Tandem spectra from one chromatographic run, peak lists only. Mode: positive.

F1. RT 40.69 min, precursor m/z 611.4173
1) 273.1464 [23]
2) 281.0558 [29]
3) 305.1522 [20]
4) 326.2110 [22]
5) 328.2137 [23]
6) 331.1650 [32]
7) 331.1792 [27]
8) 334.2709 [25]
9) 403.1899 [23]
10) 455.5477 [26]
11) 477.1595 [25]
12) 478.4594 [27]
13) 486.9192 [22]
14) 494.1789 [22]
15) 533.3619 [23]
16) 547.4078 [27]
17) 574.5591 [25]
18) 597.7390 [23]
19) 605.9460 [30]
20) 609.3535 [21]
21) 609.4066 [28]
22) 611.4138 [1000]

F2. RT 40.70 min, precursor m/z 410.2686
1) 98.0093 [141]
2) 253.1430 [84]
3) 267.8992 [105]
4) 319.3218 [96]
5) 344.1429 [156]
6) 371.1754 [165]
7) 372.1685 [123]
8) 407.1735 [42]
9) 407.2578 [90]
10) 407.2906 [138]
11) 408.2743 [108]
12) 408.3945 [75]
13) 410.2673 [1000]

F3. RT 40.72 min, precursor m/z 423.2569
1) 133.0466 [188]
2) 148.1247 [141]
3) 149.0411 [268]
4) 169.1071 [152]
5) 172.1259 [127]
6) 181.1417 [149]
7) 215.0881 [120]
8) 245.0785 [359]
9) 246.0868 [120]
10) 265.2006 [123]
11) 267.7102 [167]
12) 301.1342 [159]
13) 343.6926 [149]
14) 349.1714 [134]
15) 350.9391 [130]
16) 357.2040 [152]
17) 420.3258 [156]
18) 421.0391 [127]
19) 421.2166 [156]
20) 421.2785 [261]
21) 421.3257 [134]
22) 423.2530 [1000]

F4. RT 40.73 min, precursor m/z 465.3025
1) 118.9641 [122]
2) 146.0743 [114]
3) 149.1067 [134]
4) 159.0901 [105]
5) 183.0742 [155]
6) 188.0712 [120]
7) 205.1052 [122]
8) 264.1263 [117]
9) 295.1389 [140]
10) 313.2552 [143]
11) 338.1912 [172]
12) 389.3603 [114]
13) 391.3329 [128]
14) 400.1601 [105]
15) 424.3350 [108]
16) 429.2204 [114]
17) 434.3037 [108]
18) 452.3183 [146]
19) 462.2494 [131]
20) 463.2965 [213]
21) 463.3236 [219]
22) 465.2969 [1000]

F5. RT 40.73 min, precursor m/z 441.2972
1) 155.0668 [304]
2) 158.1507 [282]
3) 167.8369 [204]
4) 170.1095 [193]
5) 201.1283 [320]
6) 371.1573 [448]
7) 372.1602 [227]
8) 376.2466 [227]
9) 382.2113 [227]
10) 399.2137 [276]
11) 399.9095 [204]
12) 411.3053 [232]
13) 413.2132 [221]
14) 421.3452 [215]
15) 424.3227 [227]
16) 427.2407 [249]
17) 436.7610 [210]
18) 439.2085 [287]
19) 439.2357 [260]
20) 439.2643 [215]
21) 439.3470 [243]
22) 441.2943 [1000]

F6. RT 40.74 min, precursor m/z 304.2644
1) 140.1758 [14]
2) 145.9492 [12]
3) 184.0793 [14]
4) 197.0450 [14]
5) 204.0555 [30]
6) 210.7984 [17]
7) 212.2334 [22]
8) 213.2403 [23]
9) 220.0017 [15]
10) 239.8815 [14]
11) 240.9115 [20]
12) 245.1532 [16]
13) 286.3048 [20]
14) 298.3079 [16]
15) 301.0452 [14]
16) 304.2618 [1000]

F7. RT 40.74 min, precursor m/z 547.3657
1) 70.8959 [107]
2) 106.0703 [130]
3) 137.0590 [182]
4) 139.0337 [114]
5) 151.0975 [114]
6) 193.0618 [107]
7) 207.0954 [137]
8) 245.1345 [93]
9) 268.1041 [98]
10) 270.2447 [102]
11) 298.2729 [105]
12) 299.1708 [146]
13) 326.3220 [100]
14) 418.3698 [102]
15) 446.4449 [93]
16) 487.2830 [173]
17) 517.3875 [107]
18) 522.3441 [102]
19) 543.7372 [96]
20) 545.3579 [467]
21) 545.4070 [257]
22) 547.3596 [1000]

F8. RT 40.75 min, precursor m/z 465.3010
1) 93.9949 [132]
2) 127.0365 [101]
3) 148.0738 [119]
4) 162.9667 [168]
5) 171.1383 [122]
6) 183.0849 [127]
7) 188.0784 [104]
8) 190.1243 [122]
9) 197.0869 [119]
10) 205.0921 [163]
11) 217.2402 [96]
12) 265.2653 [119]
13) 271.1446 [96]
14) 355.0907 [111]
15) 366.2864 [158]
16) 423.1311 [106]
17) 423.1680 [137]
18) 462.3139 [104]
19) 463.2833 [168]
20) 463.3358 [124]
21) 463.3812 [153]
22) 465.2973 [1000]

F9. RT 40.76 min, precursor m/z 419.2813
1) 136.0828 [469]
2) 138.0601 [1000]
3) 156.0703 [365]
4) 182.1012 [323]
5) 203.0395 [594]
6) 233.0733 [406]
7) 235.1060 [531]
8) 255.7410 [365]
9) 273.1066 [375]
10) 278.8225 [427]
11) 329.7007 [396]
12) 340.2902 [323]
13) 347.1746 [365]
14) 349.1713 [365]
15) 360.3193 [437]
16) 376.3622 [333]
17) 378.7350 [344]
18) 379.2190 [437]
19) 391.2029 [573]
20) 416.3028 [437]
21) 417.1789 [698]
22) 417.2897 [354]

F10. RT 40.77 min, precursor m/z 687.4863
1) 295.1455 [93]
2) 315.1907 [101]
3) 335.2603 [147]
4) 336.2954 [85]
5) 349.1564 [85]
6) 405.2220 [89]
7) 406.3266 [87]
8) 409.2631 [125]
9) 410.2570 [91]
10) 467.1068 [89]
11) 495.3019 [117]
12) 506.3717 [87]
13) 524.3643 [95]
14) 532.3665 [103]
15) 553.0477 [91]
16) 628.4117 [91]
17) 637.4083 [87]
18) 672.4088 [117]
19) 684.3685 [113]
20) 684.4446 [119]
21) 685.4398 [426]
22) 687.4777 [1000]

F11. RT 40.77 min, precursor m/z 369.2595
1) 58.0796 [114]
2) 113.0668 [157]
3) 115.0593 [150]
4) 149.0872 [144]
5) 171.1200 [134]
6) 176.8522 [121]
7) 189.1738 [154]
8) 219.1381 [160]
9) 225.1349 [121]
10) 227.0279 [137]
11) 243.1982 [134]
12) 259.2422 [121]
13) 266.1406 [118]
14) 270.9644 [114]
15) 283.2906 [118]
16) 293.8792 [121]
17) 305.1483 [147]
18) 324.3273 [131]
19) 327.2198 [118]
20) 367.2244 [209]
21) 367.2568 [127]
22) 369.2556 [1000]

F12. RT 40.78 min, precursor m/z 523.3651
1) 85.0384 [46]
2) 151.0854 [51]
3) 174.1411 [48]
4) 217.0997 [47]
5) 270.2650 [52]
6) 317.2919 [57]
7) 339.2785 [50]
8) 340.3712 [44]
9) 387.1813 [53]
10) 389.3540 [52]
11) 404.8688 [60]
12) 439.0294 [51]
13) 444.9252 [49]
14) 507.3796 [46]
15) 511.7526 [53]
16) 520.3163 [47]
17) 520.3689 [70]
18) 520.4166 [73]
19) 521.0225 [46]
20) 521.3383 [72]
21) 521.3973 [91]
22) 523.3597 [1000]

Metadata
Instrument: maXis
Run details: dose: 8 mg per 100 uL; material: plant feed; run type: medium control
Data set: Autism MIA mouse model 20140808
